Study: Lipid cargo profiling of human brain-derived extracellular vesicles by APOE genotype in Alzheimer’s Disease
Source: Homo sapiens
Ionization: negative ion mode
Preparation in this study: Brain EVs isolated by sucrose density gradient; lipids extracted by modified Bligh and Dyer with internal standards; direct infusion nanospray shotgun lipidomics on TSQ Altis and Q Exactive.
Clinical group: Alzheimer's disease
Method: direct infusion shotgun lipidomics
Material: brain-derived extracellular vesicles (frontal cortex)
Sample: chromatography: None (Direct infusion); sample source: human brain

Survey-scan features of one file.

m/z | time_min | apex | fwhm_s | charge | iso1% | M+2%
694.960 | 0.42 | 2.5e5 | 2 | - | - | -
671.348 | 0.42 | 2.5e5 | 2 | - | - | -
594.967 | 0.42 | 2.2e5 | 2 | - | - | -
601.412 | 0.42 | 1.7e5 | 2 | - | - | -
653.302 | 0.42 | 1.5e5 | 17 | - | - | -
557.385 | 0.42 | 1.4e5 | 2 | - | - | -
599.531 | 0.43 | 2.1e5 | 3 | - | - | -
744.956 | 0.43 | 1.6e5 | 4 | - | - | -
627.562 | 0.43 | 1.4e5 | 3 | - | - | -
611.097 | 0.44 | 9.2e5 | 3 | 1 | 33 | 30
864.651 | 0.44 | 1.9e5 | 17 | - | - | -
862.637 | 0.44 | 1.7e5 | 21 | - | - | -
764.556 | 0.44 | 1.7e5 | 32 | - | - | -
630.541 | 0.44 | 1.5e5 | 32 | - | - | -
671.268 | 0.44 | 2.2e6 | 32 | - | - | -
673.264 | 0.44 | 6.7e5 | 21 | 1 | 43 | -
932.651 | 0.44 | 4.8e5 | 33 | - | - | -
742.540 | 0.44 | 2.6e5 | 32 | - | - | -
857.542 | 0.44 | 2.4e5 | 12 | - | - | -
774.545 | 0.44 | 2.2e5 | 32 | - | - | -
827.560 | 0.44 | 1.9e5 | 17 | 1 | 50 | -
791.543 | 0.44 | 1.6e5 | 17 | - | - | -
733.259 | 0.44 | 1.6e5 | 12 | 1 | 43 | -
764.524 | 0.44 | 1.4e5 | 23 | - | - | -
727.004 | 0.47 | 2.1e5 | 22 | - | - | -
723.479 | 0.47 | 1.7e5 | 19 | - | - | -
712.487 | 0.47 | 1.7e5 | 21 | - | - | -
672.272 | 0.48 | 8.0e5 | 32 | - | - | -
700.529 | 0.48 | 2.7e5 | 32 | - | - | -
684.588 | 0.48 | 1.7e5 | 32 | 1 | 61 | -
802.523 | 0.48 | 1.5e5 | 8 | - | - | -
854.935 | 0.48 | 1.4e5 | 24 | - | - | -
816.577 | 0.49 | 4.6e5 | 32 | - | - | -
876.671 | 0.49 | 1.8e5 | 17 | - | - | -
747.499 | 0.49 | 1.8e5 | 32 | 1 | 49 | -
711.479 | 0.49 | 1.4e5 | 23 | 2 | 82 | -
601.953 | 0.51 | 1.3e5 | 32 | - | - | -
716.524 | 0.51 | 2.5e5 | 32 | - | - | -
864.570 | 0.51 | 2.2e5 | 21 | - | - | -
910.555 | 0.51 | 1.6e5 | 17 | 1 | 53 | -
780.517 | 0.51 | 1.6e5 | 21 | - | - | -
801.549 | 0.51 | 1.4e5 | 22 | - | - | -
600.513 | 0.52 | 2.6e6 | 33 | - | - | -
765.569 | 0.52 | 2.5e6 | 32 | - | - | -
888.625 | 0.52 | 2.0e6 | 33 | - | - | -
822.580 | 0.52 | 1.0e6 | 32 | - | - | -
602.510 | 0.52 | 8.5e5 | 32 | - | - | -
721.503 | 0.52 | 8.0e5 | 32 | - | - | -
847.647 | 0.52 | 6.9e5 | 32 | - | - | -
892.620 | 0.52 | 6.4e5 | 33 | 1 | 64 | -
682.592 | 0.52 | 6.3e5 | 33 | 1 | 50 | -
775.550 | 0.52 | 6.0e5 | 32 | 1 | 40 | -
856.538 | 0.52 | 5.5e5 | 17 | - | - | -
586.497 | 0.52 | 5.3e5 | 33 | - | - | -
920.651 | 0.52 | 4.7e5 | 33 | 1 | 53 | 19
766.540 | 0.52 | 4.0e5 | 32 | - | - | -
771.533 | 0.52 | 3.8e5 | 32 | - | - | -
599.501 | 0.52 | 3.4e5 | 32 | - | - | -
802.561 | 0.52 | 3.3e5 | 17 | 1 | 53 | -
861.551 | 0.52 | 3.1e5 | 32 | - | - | -
844.563 | 0.52 | 2.6e5 | 32 | - | - | -
576.954 | 0.52 | 2.4e5 | 21 | - | - | -
886.608 | 0.52 | 2.1e5 | 32 | - | - | -
573.485 | 0.52 | 2.1e5 | 17 | - | - | -
852.506 | 0.52 | 2.0e5 | 17 | 1 | 49 | -
785.554 | 0.52 | 2.0e5 | 17 | - | - | -
834.623 | 0.52 | 2.0e5 | 28 | 1 | 70 | -
920.926 | 0.52 | 1.9e5 | 16 | - | - | -
892.930 | 0.52 | 1.9e5 | 17 | - | - | -
842.593 | 0.52 | 1.8e5 | 21 | - | - | -
825.580 | 0.52 | 1.7e5 | 32 | - | - | -
850.666 | 0.52 | 1.6e5 | 17 | - | - | -
865.656 | 0.52 | 1.5e5 | 17 | - | - | -
554.954 | 0.52 | 1.5e5 | 59 | - | - | -
565.439 | 0.52 | 1.4e5 | 17 | - | - | -
604.951 | 0.52 | 1.4e5 | 33 | - | - | -
818.550 | 0.52 | 1.4e5 | 21 | - | - | -
878.604 | 0.53 | 2.4e5 | 23 | 1 | 62 | -
712.989 | 0.53 | 1.6e5 | 22 | - | - | -
862.655 | 0.54 | 6.6e5 | 32 | 1 | 67 | -
848.545 | 0.54 | 4.0e5 | 32 | - | - | -
559.953 | 0.54 | 3.1e5 | 21 | - | - | -
692.943 | 0.54 | 3.0e5 | 31 | - | - | -
659.947 | 0.54 | 2.6e5 | 31 | - | - | -
634.949 | 0.54 | 2.3e5 | 19 | - | - | -
620.944 | 0.54 | 1.7e5 | 15 | - | - | -
775.533 | 0.54 | 1.4e5 | 32 | - | - | -
713.997 | 0.54 | 1.3e5 | 32 | - | - | -
758.934 | 0.54 | 1.3e5 | 12 | - | - | -
794.548 | 0.55 | 6.5e6 | 32 | - | - | -
885.551 | 0.55 | 5.1e6 | 32 | 1 | 54 | 14
789.549 | 0.55 | 3.7e6 | 32 | - | - | -
834.530 | 0.55 | 2.9e6 | 32 | 1 | 78 | -
768.532 | 0.55 | 2.7e6 | 32 | - | - | -
749.534 | 0.55 | 2.0e6 | 32 | 1 | 47 | 10
796.544 | 0.55 | 1.9e6 | 33 | - | - | -
786.530 | 0.55 | 1.6e6 | 32 | 1 | 48 | -
906.636 | 0.55 | 1.4e6 | 33 | 1 | 55 | -
777.566 | 0.55 | 1.4e6 | 32 | - | - | -
904.620 | 0.55 | 1.1e6 | 33 | 1 | 56 | -
601.516 | 0.55 | 1.1e6 | 32 | 1 | 11 | -
889.628 | 0.55 | 1.0e6 | 33 | 1 | 49 | 28
902.640 | 0.55 | 7.9e5 | 23 | 1 | 51 | -
747.519 | 0.55 | 7.7e5 | 32 | 1 | 43 | -
598.498 | 0.55 | 7.4e5 | 32 | - | - | -
767.566 | 0.55 | 7.2e5 | 32 | - | - | -
916.656 | 0.55 | 5.9e5 | 32 | - | - | -
823.583 | 0.55 | 5.1e5 | 32 | - | - | -
844.644 | 0.55 | 4.7e5 | 32 | 1 | 55 | 27
793.600 | 0.55 | 4.7e5 | 32 | - | - | -
863.567 | 0.55 | 4.6e5 | 32 | - | - | -
572.482 | 0.55 | 4.3e5 | 32 | - | - | -
629.492 | 0.55 | 4.0e5 | 21 | 1 | 47 | 25
883.536 | 0.55 | 3.9e5 | 32 | - | - | -
861.643 | 0.55 | 3.8e5 | 32 | - | - | -
763.553 | 0.55 | 3.5e5 | 32 | - | - | -
808.550 | 0.55 | 3.5e5 | 32 | 1 | 58 | -
773.535 | 0.55 | 3.4e5 | 32 | - | - | -
812.546 | 0.55 | 3.1e5 | 23 | 1 | 67 | -
784.551 | 0.55 | 3.1e5 | 32 | - | - | -
758.535 | 0.55 | 2.8e5 | 23 | 1 | 52 | -
830.522 | 0.55 | 2.7e5 | 17 | - | - | -
673.482 | 0.55 | 2.7e5 | 17 | - | - | -
933.654 | 0.55 | 2.7e5 | 21 | - | - | -
817.581 | 0.55 | 2.7e5 | 21 | - | - | -
888.670 | 0.55 | 2.4e5 | 21 | 1 | 48 | -
740.501 | 0.55 | 2.3e5 | 32 | 1 | 50 | -
941.806 | 0.55 | 1.9e5 | 12 | - | - | -
656.576 | 0.55 | 1.9e5 | 17 | - | - | -
626.951 | 0.55 | 1.9e5 | 32 | - | - | -
587.501 | 0.55 | 1.9e5 | 32 | - | - | -
600.496 | 0.55 | 1.9e5 | 32 | - | - | -
931.520 | 0.55 | 1.9e5 | 21 | - | - | -
717.941 | 0.55 | 1.9e5 | 16 | - | - | -
588.494 | 0.55 | 1.6e5 | 33 | - | - | -
925.926 | 0.55 | 1.4e5 | 10 | - | - | -
862.554 | 0.55 | 1.4e5 | 32 | - | - | -
975.923 | 0.55 | 1.4e5 | 13 | - | - | -
795.598 | 0.55 | 1.4e5 | 16 | - | - | -
760.514 | 0.56 | 8.6e5 | 32 | 1 | 50 | 21
701.513 | 0.56 | 4.8e5 | 32 | 1 | 43 | -
824.546 | 0.56 | 4.1e5 | 32 | 1 | 63 | -
849.644 | 0.56 | 3.6e5 | 17 | 1 | 30 | -
679.508 | 0.56 | 3.5e5 | 32 | 1 | 53 | -
816.532 | 0.56 | 3.4e5 | 32 | - | - | -
725.494 | 0.56 | 3.2e5 | 22 | 2 | 81 | -
821.632 | 0.56 | 2.7e5 | 17 | - | - | -
792.937 | 0.56 | 2.3e5 | 19 | - | - | -
657.524 | 0.56 | 2.2e5 | 32 | - | - | -
775.935 | 0.56 | 2.1e5 | 30 | - | - | -
759.941 | 0.56 | 2.0e5 | 15 | - | - | -
836.580 | 0.56 | 1.9e5 | 21 | - | - | -
675.941 | 0.56 | 1.7e5 | 17 | - | - | -
684.945 | 0.56 | 1.6e5 | 20 | - | - | -
588.956 | 0.56 | 1.6e5 | 33 | - | - | -
586.315 | 0.56 | 1.6e5 | 32 | - | - | -
655.508 | 0.56 | 1.5e5 | 17 | - | - | -
754.942 | 0.56 | 1.5e5 | 34 | - | - | -
833.519 | 0.56 | 1.5e5 | 33 | - | - | -
708.438 | 0.56 | 1.5e5 | 32 | 1 | 52 | -
727.509 | 0.56 | 1.4e5 | 31 | - | - | -
558.284 | 0.56 | 1.3e5 | 32 | - | - | -
857.519 | 0.57 | 7.3e5 | 32 | 1 | 47 | 15
766.517 | 0.57 | 6.3e5 | 32 | - | - | -
792.532 | 0.57 | 5.8e5 | 32 | - | - | -
628.544 | 0.57 | 5.7e5 | 32 | - | - | -
820.564 | 0.57 | 5.5e5 | 32 | 1 | 51 | -
918.635 | 0.57 | 4.2e5 | 32 | 1 | 56 | -
609.950 | 0.57 | 3.6e5 | 22 | - | - | -
837.549 | 0.57 | 3.5e5 | 21 | - | - | -
642.946 | 0.57 | 3.2e5 | 32 | - | - | -
846.550 | 0.57 | 3.0e5 | 21 | - | - | -
667.944 | 0.57 | 2.4e5 | 20 | - | - | -
693.472 | 0.57 | 2.2e5 | 32 | - | - | -
584.952 | 0.57 | 2.1e5 | 30 | - | - | -
739.534 | 0.57 | 2.0e5 | 17 | 1 | 60 | -
874.655 | 0.57 | 1.9e5 | 21 | 1 | 62 | -
840.576 | 0.57 | 1.9e5 | 32 | - | - | -
699.498 | 0.57 | 1.8e5 | 32 | - | - | -
654.948 | 0.57 | 1.8e5 | 62 | - | - | -
848.652 | 0.57 | 1.6e5 | 17 | - | - | -
798.552 | 0.57 | 1.6e5 | 17 | - | - | -
845.567 | 0.57 | 1.5e5 | 17 | - | - | -
913.582 | 0.57 | 1.4e5 | 21 | - | - | -
745.503 | 0.57 | 1.3e5 | 10 | - | - | -
820.514 | 0.57 | 1.3e5 | 22 | - | - | -
794.602 | 0.57 | 2.2e5 | 17 | - | - | -
790.538 | 0.57 | 1.8e5 | 10 | - | - | -
680.576 | 0.57 | 1.5e5 | 32 | - | - | -
762.567 | 0.57 | 1.4e5 | 17 | - | - | -
768.568 | 0.58 | 3.5e5 | 17 | - | - | -
800.546 | 0.58 | 2.8e5 | 32 | - | - | -
849.549 | 0.58 | 2.4e5 | 22 | 1 | 39 | -
767.543 | 0.58 | 1.6e5 | 21 | - | - | -
933.536 | 0.58 | 1.5e5 | 18 | - | - | -
574.479 | 0.58 | 1.4e5 | 32 | - | - | -
788.545 | 0.59 | 7.9e6 | 32 | - | - | -
790.554 | 0.59 | 8.8e5 | 32 | - | - | -
836.539 | 0.59 | 8.4e5 | 32 | - | - | -
838.561 | 0.59 | 7.7e5 | 32 | 1 | 50 | -
810.529 | 0.59 | 7.0e5 | 32 | 1 | 45 | -
778.569 | 0.59 | 6.5e5 | 32 | - | - | -
814.562 | 0.59 | 4.4e5 | 32 | - | - | -
774.528 | 0.59 | 2.9e5 | 21 | - | - | -
744.556 | 0.59 | 2.6e5 | 32 | 1 | 49 | -
709.944 | 0.59 | 2.5e5 | 21 | - | - | -
909.551 | 0.59 | 2.5e5 | 21 | - | - | -
842.934 | 0.59 | 2.0e5 | 18 | - | - | -
866.593 | 0.59 | 1.6e5 | 21 | - | - | -
822.529 | 0.59 | 1.5e5 | 21 | - | - | -
934.666 | 0.59 | 1.3e5 | 17 | - | - | -
832.550 | 0.60 | 2.3e5 | 32 | - | - | -
825.933 | 0.60 | 1.9e5 | 29 | - | - | -
723.981 | 0.60 | 1.7e5 | 9 | - | - | -
802.522 | 0.60 | 1.5e5 | 26 | - | - | -
875.930 | 0.63 | 1.6e5 | 16 | - | - | -
624.955 | 0.65 | 1.3e5 | 32 | - | - | -
742.940 | 0.66 | 2.8e5 | 20 | - | - | -
852.577 | 0.66 | 1.5e5 | 32 | - | - | -
797.566 | 0.66 | 1.4e5 | 21 | - | - | -
759.519 | 0.66 | 1.4e5 | 17 | - | - | -
640.347 | 0.66 | 1.4e5 | 21 | - | - | -
592.949 | 0.67 | 2.9e5 | 32 | - | - | -
848.639 | 0.68 | 3.0e5 | 21 | - | - | -
815.565 | 0.68 | 2.2e5 | 32 | - | - | -
806.533 | 0.68 | 1.4e5 | 21 | - | - | -
779.573 | 0.68 | 1.3e5 | 17 | - | - | -
725.938 | 0.69 | 2.2e5 | 21 | - | - | -
713.494 | 0.69 | 2.1e5 | 32 | - | - | -
790.537 | 0.69 | 1.8e5 | 6 | - | - | -
942.927 | 0.69 | 1.6e5 | 15 | - | - | -
791.557 | 0.69 | 1.3e5 | 35 | - | - | -
726.545 | 0.73 | 3.3e5 | 32 | - | - | -
888.568 | 0.73 | 1.3e5 | 7 | - | - | -
734.942 | 0.76 | 1.3e5 | 30 | - | - | -
722.506 | 0.84 | 3.0e5 | 11 | - | - | -
629.547 | 0.84 | 2.1e5 | 32 | - | - | -
769.536 | 0.85 | 1.2e6 | 32 | - | - | -
766.572 | 0.85 | 1.0e6 | 15 | - | - | -
770.528 | 0.85 | 8.5e5 | 32 | - | - | -
737.538 | 0.85 | 7.5e5 | 32 | - | - | -
860.639 | 0.85 | 6.3e5 | 33 | - | - | -
603.513 | 0.85 | 3.1e5 | 32 | - | - | -
917.659 | 0.85 | 3.1e5 | 10 | - | - | -
824.575 | 0.85 | 3.0e5 | 32 | - | - | -
724.487 | 0.85 | 2.9e5 | 10 | 2 | 77 | -
793.536 | 0.85 | 2.8e5 | 32 | - | - | -
884.538 | 0.85 | 2.1e5 | 10 | - | - | -
908.642 | 0.85 | 2.0e5 | 10 | - | - | -
751.542 | 0.85 | 1.8e5 | 5 | - | - | -
617.947 | 0.85 | 1.7e5 | 31 | - | - | -
876.625 | 0.85 | 1.7e5 | 4 | 1 | 56 | -
847.553 | 0.85 | 1.6e5 | 15 | - | - | -
727.548 | 0.85 | 1.5e5 | 32 | - | - | -
654.560 | 0.85 | 1.5e5 | 15 | - | - | -
790.538 | 0.85 | 1.4e5 | 10 | - | - | -
780.534 | 0.85 | 1.3e5 | 16 | - | - | -
726.501 | 0.85 | 2.5e5 | 32 | - | - | -
619.416 | 0.85 | 1.5e5 | 8 | - | - | -
992.924 | 0.85 | 1.4e5 | 13 | - | - | -
822.562 | 0.85 | 1.4e5 | 8 | - | - | -
914.640 | 0.92 | 1.4e5 | 11 | - | - | -
767.938 | 0.92 | 1.6e5 | 5 | - | - | -
619.918 | 0.92 | 1.3e5 | 8 | - | - | -
862.636 | 0.98 | 1.3e5 | 4 | - | - | -
725.997 | 1.08 | 2.7e5 | 14 | 2 | 88 | -
921.654 | 1.08 | 2.1e5 | 13 | - | - | -
825.933 | 1.08 | 2.1e5 | 5 | - | - | -
842.593 | 1.08 | 1.7e5 | 5 | - | - | -
802.521 | 1.08 | 1.5e5 | 13 | - | - | -
913.582 | 1.09 | 1.3e5 | 10 | - | - | -
822.529 | 1.12 | 1.5e5 | 10 | - | - | -
619.416 | 1.15 | 1.3e5 | 14 | - | - | -
751.549 | 1.17 | 1.4e5 | 7 | - | - | -
727.004 | 1.44 | 1.8e5 | 4 | 2 | 86 | -
884.537 | 1.44 | 1.7e5 | 3 | - | - | -
723.981 | 1.44 | 1.5e5 | 6 | - | - | -
795.551 | 1.45 | 2.9e6 | 4 | - | - | -
797.548 | 1.45 | 8.3e5 | 4 | - | - | -
887.556 | 1.45 | 7.5e5 | 3 | 1 | 20 | -
902.640 | 1.45 | 6.9e5 | 3 | - | - | -
839.564 | 1.45 | 4.2e5 | 4 | 1 | 46 | 21
918.635 | 1.45 | 4.1e5 | 4 | 1 | 57 | -
738.541 | 1.45 | 3.7e5 | 3 | - | - | -
808.550 | 1.45 | 3.7e5 | 4 | 1 | 48 | -
824.546 | 1.45 | 3.5e5 | 3 | 1 | 50 | -
837.549 | 1.45 | 3.4e5 | 4 | - | - | -
849.662 | 1.45 | 3.4e5 | 5 | 1 | 40 | 27
725.494 | 1.45 | 3.2e5 | 4 | 1 | 75 | -
893.623 | 1.45 | 3.2e5 | 3 | - | - | -
767.520 | 1.45 | 3.0e5 | 3 | - | - | -
784.551 | 1.45 | 2.9e5 | 3 | - | - | -
802.561 | 1.45 | 2.9e5 | 3 | 1 | 43 | -
758.535 | 1.45 | 2.8e5 | 3 | 1 | 39 | -
774.528 | 1.45 | 2.7e5 | 3 | 1 | 52 | -
744.556 | 1.45 | 2.6e5 | 3 | - | - | -
846.550 | 1.45 | 2.6e5 | 3 | 1 | 59 | -
845.648 | 1.45 | 2.5e5 | 3 | 1 | 37 | -
933.654 | 1.45 | 2.4e5 | 3 | - | - | -
849.548 | 1.45 | 2.4e5 | 5 | - | - | -
684.607 | 1.45 | 2.3e5 | 4 | - | - | -
817.580 | 1.45 | 2.3e5 | 3 | - | - | -
909.551 | 1.45 | 2.3e5 | 4 | - | - | -
832.550 | 1.45 | 2.0e5 | 3 | - | - | -
931.520 | 1.45 | 1.9e5 | 3 | - | - | -
864.570 | 1.45 | 1.9e5 | 3 | - | - | -
776.555 | 1.45 | 1.9e5 | 3 | - | - | -
673.482 | 1.45 | 1.8e5 | 3 | - | - | -
886.608 | 1.45 | 1.8e5 | 3 | - | - | -
904.655 | 1.45 | 1.8e5 | 3 | - | - | -
888.670 | 1.45 | 1.8e5 | 4 | 1 | 67 | -
702.517 | 1.45 | 1.8e5 | 4 | - | - | -
817.535 | 1.45 | 1.7e5 | 4 | - | - | -
836.580 | 1.45 | 1.7e5 | 3 | - | - | -
751.545 | 1.45 | 1.7e5 | 3 | - | - | -
866.593 | 1.45 | 1.7e5 | 4 | - | - | -
834.623 | 1.45 | 1.6e5 | 4 | - | - | -
864.651 | 1.45 | 1.6e5 | 4 | - | - | -
747.499 | 1.45 | 1.6e5 | 3 | 1 | 47 | -
813.549 | 1.45 | 1.6e5 | 3 | - | - | -
712.487 | 1.45 | 1.5e5 | 4 | - | - | -
699.497 | 1.45 | 1.5e5 | 3 | 1 | 44 | -
791.543 | 1.45 | 1.5e5 | 5 | - | - | -
852.576 | 1.45 | 1.5e5 | 5 | 1 | 56 | -
825.933 | 1.45 | 1.5e5 | 3 | - | - | -
858.660 | 1.45 | 1.4e5 | 3 | - | - | -
801.549 | 1.45 | 1.4e5 | 3 | - | - | -
842.593 | 1.45 | 1.3e5 | 6 | - | - | -
808.527 | 1.45 | 1.3e5 | 4 | - | - | -
751.548 | 1.59 | 1.4e5 | 7 | - | - | -
727.004 | 1.66 | 2.0e5 | 5 | 2 | 55 | -
667.945 | 1.66 | 1.4e5 | 5 | - | - | -
759.941 | 1.67 | 1.3e5 | 5 | - | - | -
812.546 | 1.67 | 2.9e5 | 5 | 1 | 49 | -
802.561 | 1.67 | 2.5e5 | 5 | - | - | -
724.487 | 1.67 | 2.3e5 | 5 | 2 | 81 | -
619.416 | 1.67 | 1.5e5 | 4 | - | - | -
840.576 | 1.67 | 1.4e5 | 5 | 1 | 71 | -
712.989 | 1.67 | 1.4e5 | 4 | 2 | 121 | -
852.576 | 1.74 | 1.7e5 | 2 | - | - | -
724.989 | 1.78 | 1.9e5 | 5 | - | - | -
802.522 | 1.78 | 1.4e5 | 5 | - | - | -
834.530 | 1.79 | 2.5e6 | 5 | - | - | -
888.624 | 1.79 | 1.6e6 | 5 | - | - | -
786.530 | 1.79 | 1.5e6 | 5 | - | - | -
810.529 | 1.79 | 5.9e5 | 5 | 1 | 52 | -
701.513 | 1.79 | 4.1e5 | 5 | 1 | 45 | -
890.639 | 1.79 | 3.9e5 | 4 | - | - | -
920.651 | 1.79 | 3.1e5 | 5 | - | - | -
725.494 | 1.79 | 2.7e5 | 5 | - | - | -
726.501 | 1.79 | 2.1e5 | 4 | 2 | 82 | -
919.638 | 1.79 | 1.9e5 | 4 | - | - | -
864.570 | 1.79 | 1.9e5 | 5 | - | - | -
673.482 | 1.79 | 1.8e5 | 4 | - | - | -
747.498 | 1.79 | 1.7e5 | 4 | - | - | -
825.549 | 1.79 | 1.7e5 | 4 | - | - | -
931.520 | 1.79 | 1.7e5 | 5 | - | - | -
586.315 | 1.79 | 1.6e5 | 4 | 1 | 33 | -
813.549 | 1.79 | 1.5e5 | 5 | - | - | -
699.497 | 1.79 | 1.5e5 | 4 | 1 | 46 | -
751.540 | 1.79 | 1.4e5 | 4 | - | - | -
780.517 | 1.79 | 1.4e5 | 4 | - | - | -
876.625 | 1.79 | 1.3e5 | 4 | - | - | -
905.623 | 1.81 | 5.6e5 | 4 | - | - | -
918.635 | 1.81 | 3.3e5 | 4 | - | - | -
815.565 | 1.81 | 2.3e5 | 5 | - | - | -
725.996 | 1.81 | 2.3e5 | 4 | - | - | -
712.989 | 1.81 | 1.4e5 | 5 | - | - | -
802.561 | 1.82 | 2.7e5 | 5 | - | - | -
909.550 | 1.82 | 2.5e5 | 4 | - | - | -
878.604 | 1.82 | 2.5e5 | 5 | - | - | -
833.519 | 1.82 | 1.4e5 | 4 | - | - | -
840.576 | 1.86 | 1.9e5 | 2 | - | - | -
790.537 | 1.86 | 1.6e5 | 8 | - | - | -
933.536 | 1.86 | 1.6e5 | 2 | - | - | -
808.527 | 1.86 | 1.3e5 | 5 | - | - | -
885.550 | 1.89 | 4.8e6 | 4 | 1 | 51 | 15
796.544 | 1.89 | 2.0e6 | 4 | - | - | -
749.534 | 1.89 | 1.8e6 | 4 | 1 | 46 | -
888.624 | 1.89 | 1.8e6 | 4 | - | - | -
906.635 | 1.89 | 1.3e6 | 4 | 1 | 57 | -
904.619 | 1.89 | 1.0e6 | 4 | 1 | 61 | -
902.640 | 1.89 | 7.7e5 | 4 | 1 | 50 | 24
836.539 | 1.89 | 7.1e5 | 4 | 1 | 44 | -
857.519 | 1.89 | 6.2e5 | 4 | 1 | 46 | 15
892.619 | 1.89 | 5.9e5 | 4 | - | - | -
628.544 | 1.89 | 5.5e5 | 4 | - | - | -
890.638 | 1.89 | 5.2e5 | 3 | 1 | 47 | 12
916.656 | 1.89 | 4.9e5 | 4 | - | - | -
844.644 | 1.89 | 4.6e5 | 4 | 1 | 54 | -
932.651 | 1.89 | 4.6e5 | 4 | - | - | -
920.651 | 1.89 | 4.3e5 | 4 | 1 | 48 | -
701.513 | 1.89 | 4.2e5 | 4 | 1 | 44 | -
863.566 | 1.89 | 4.1e5 | 4 | 1 | 48 | -
816.577 | 1.89 | 3.9e5 | 4 | - | - | -
863.658 | 1.89 | 3.7e5 | 4 | - | - | -
883.535 | 1.89 | 3.7e5 | 3 | 1 | 65 | -
839.564 | 1.89 | 3.6e5 | 4 | - | - | -
824.546 | 1.89 | 3.5e5 | 4 | 1 | 48 | -
848.544 | 1.89 | 3.3e5 | 4 | - | - | -
